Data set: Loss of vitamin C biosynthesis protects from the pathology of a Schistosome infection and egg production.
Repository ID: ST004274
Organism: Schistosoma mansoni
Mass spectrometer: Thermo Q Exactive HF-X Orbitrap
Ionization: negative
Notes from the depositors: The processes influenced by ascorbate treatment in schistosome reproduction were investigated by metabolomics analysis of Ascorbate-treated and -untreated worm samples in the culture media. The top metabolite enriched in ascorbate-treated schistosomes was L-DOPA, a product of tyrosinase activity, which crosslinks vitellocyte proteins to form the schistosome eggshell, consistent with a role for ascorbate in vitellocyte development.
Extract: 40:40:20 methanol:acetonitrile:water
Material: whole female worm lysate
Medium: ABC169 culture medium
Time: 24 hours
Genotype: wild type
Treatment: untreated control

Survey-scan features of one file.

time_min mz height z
12.67 156.991 1.6e6 -
12.67 255.108 9.6e5 -
12.67 485.026 1.1e5 -
12.69 114.936 1.3e5 -
12.69 337.111 1.2e5 -
12.71 114.056 1.5e6 -
12.71 280.983 1.1e5 -
12.73 195.086 1.6e5 -
12.77 146.025 1.4e5 -
12.79 221.025 2.9e6 -
12.79 156.991 1.7e6 -
12.79 164.980 4.2e5 1
12.79 95.980 1.0e5 -
12.81 166.023 3.0e6 -
12.81 165.058 3.5e5 -
12.81 94.993 3.0e5 -
12.83 88.040 2.0e6 -
12.85 101.061 1.8e6 -
12.85 94.981 1.7e6 -
12.85 102.020 2.1e5 -
12.86 121.039 1.2e5 -
12.88 101.024 1.1e6 -
12.90 88.040 2.0e6 1
12.90 232.925 2.2e5 -
12.90 237.092 2.2e5 -
12.90 173.082 1.1e5 -
12.92 119.060 1.4e5 -
12.92 255.159 1.0e5 -
12.96 101.061 1.9e6 -
12.96 114.056 1.5e6 -
12.96 154.947 4.4e5 -
12.96 174.955 1.4e5 -
13.00 164.981 3.2e5 -
13.00 165.023 2.0e5 -
13.00 119.011 1.4e5 -
13.02 255.227 1.8e5 -
13.04 137.003 1.3e6 1
13.04 165.015 2.2e5 -
13.06 255.157 1.9e5 -
13.06 225.415 1.2e5 -
13.08 94.994 2.7e5 -
13.08 209.934 1.1e5 -
13.09 94.981 1.9e6 -
13.09 164.979 3.6e5 -
13.09 194.910 1.2e5 -
13.11 165.024 2.0e5 -
13.11 262.955 1.5e5 -
13.13 156.991 1.7e6 -
13.15 166.023 2.9e6 -
13.15 165.023 2.3e5 -
13.17 165.058 3.6e5 1
13.17 210.932 3.3e5 -
13.21 128.035 2.1e6 -
13.21 101.061 1.7e6 -
13.21 255.225 1.3e5 -
13.23 221.025 3.3e6 -
13.23 255.159 1.2e5 -
13.27 208.935 8.3e5 -
13.27 255.241 1.1e5 -
13.31 170.833 4.4e5 -
13.31 165.058 4.0e5 -
13.31 165.023 2.7e5 -
13.31 172.830 2.4e5 -
13.31 119.038 1.2e5 -
13.31 174.829 1.1e5 -
13.36 88.040 1.9e6 -
13.36 94.994 2.8e5 -
13.36 165.015 2.6e5 -
13.38 94.981 2.2e6 -
13.38 119.059 1.8e5 -
13.38 286.912 1.3e5 -
13.40 165.015 2.5e5 -
13.40 121.054 1.2e5 -
13.42 156.991 1.7e6 -
13.44 116.972 2.3e5 -
13.44 255.225 1.5e5 -
13.46 101.061 2.0e6 -
13.46 172.958 1.8e6 -
13.46 246.981 1.8e5 -
13.50 165.058 3.2e5 -
13.52 88.040 1.7e6 -
13.52 344.958 9.9e4 -
13.54 223.020 1.4e5 -
13.54 255.159 1.4e5 -
13.56 101.061 1.8e6 -
13.56 165.023 1.8e5 -
13.56 225.415 1.0e5 -
13.58 94.981 2.0e6 -
13.60 111.020 1.9e5 -
13.62 137.003 1.4e6 -
13.63 156.991 1.8e6 -
13.63 165.015 2.4e5 -
13.63 94.994 2.3e5 -
13.65 179.056 2.1e6 -
13.65 101.024 1.1e6 -
13.65 165.058 4.7e5 1
13.67 94.993 3.5e5 -
13.67 352.925 1.2e5 -
13.67 194.910 1.1e5 -
13.71 116.928 2.1e6 -
13.71 165.015 2.7e5 -
13.75 166.054 7.0e5 -
13.77 166.023 2.9e6 -
13.79 156.998 2.1e5 -
13.79 232.937 1.3e5 -
13.79 121.005 1.1e5 -
13.81 114.056 1.3e6 -
13.83 101.061 1.6e6 -
13.83 238.892 6.7e5 -
13.83 370.881 2.0e5 -
13.85 180.018 2.3e5 -
13.85 173.957 2.0e5 -
13.85 326.111 1.8e5 -
13.85 194.910 1.4e5 -
13.85 255.241 1.0e5 -
13.87 156.991 1.7e6 1
13.87 165.015 2.3e5 -
13.87 255.225 1.2e5 -
13.89 220.945 1.2e5 -
13.89 283.255 1.0e5 -
13.90 137.003 1.5e6 -
13.90 94.994 2.9e5 -
13.90 255.225 1.3e5 -
13.92 94.981 1.9e6 -
13.94 388.892 2.4e5 -
13.98 121.031 5.3e5 -
13.98 89.026 2.1e5 -
14.02 165.059 3.7e5 -
14.04 94.993 3.6e5 -
14.04 196.970 1.7e5 -
14.06 128.035 2.1e6 -
14.06 156.991 1.8e6 -
14.06 137.003 1.7e6 -
14.06 99.006 8.5e5 -
14.06 172.970 4.4e5 -
14.06 168.836 3.4e5 -
14.06 145.062 2.6e5 -
14.06 225.416 1.1e5 -
14.08 139.007 1.1e5 -
14.12 94.981 1.8e6 -
14.12 310.915 1.8e5 -
14.12 370.936 1.1e5 -
14.12 297.153 9.7e4 -
14.14 154.960 2.8e5 -
14.14 299.002 1.8e5 -
14.14 255.226 1.6e5 -
14.17 165.015 2.3e5 -
14.17 334.969 1.0e5 -
14.21 250.948 4.5e5 -
14.21 292.958 3.6e5 -
14.21 165.058 3.4e5 -
14.23 94.981 1.9e6 -
14.23 116.928 1.7e6 -
14.23 165.024 2.2e5 -
14.23 159.103 9.9e4 -
14.25 89.024 1.4e5 -
14.27 238.994 1.0e5 -
14.31 155.004 2.6e5 -
14.31 240.081 2.0e5 -
14.33 166.023 2.9e6 -
14.33 156.991 1.6e6 -
14.33 256.992 6.7e5 -
14.35 101.024 1.2e6 -
14.35 214.981 6.0e5 -
14.35 165.059 3.8e5 -
14.37 99.009 1.6e5 -
14.37 255.311 1.1e5 -
14.39 128.035 2.1e6 -
14.39 328.925 9.6e5 -
14.41 157.062 1.2e5 -
14.44 94.981 2.0e6 -
14.44 165.016 1.2e5 -
14.46 165.024 2.2e5 -
14.46 89.026 1.8e5 -
14.46 408.899 1.6e5 -
14.46 255.308 1.5e5 -
14.46 99.009 1.5e5 -
14.46 101.063 9.8e4 -
14.48 166.023 2.6e6 -
14.48 156.991 1.6e6 -
14.48 104.035 2.9e5 -
14.48 165.015 2.7e5 -
14.48 225.417 1.0e5 -
14.50 407.902 2.5e5 -
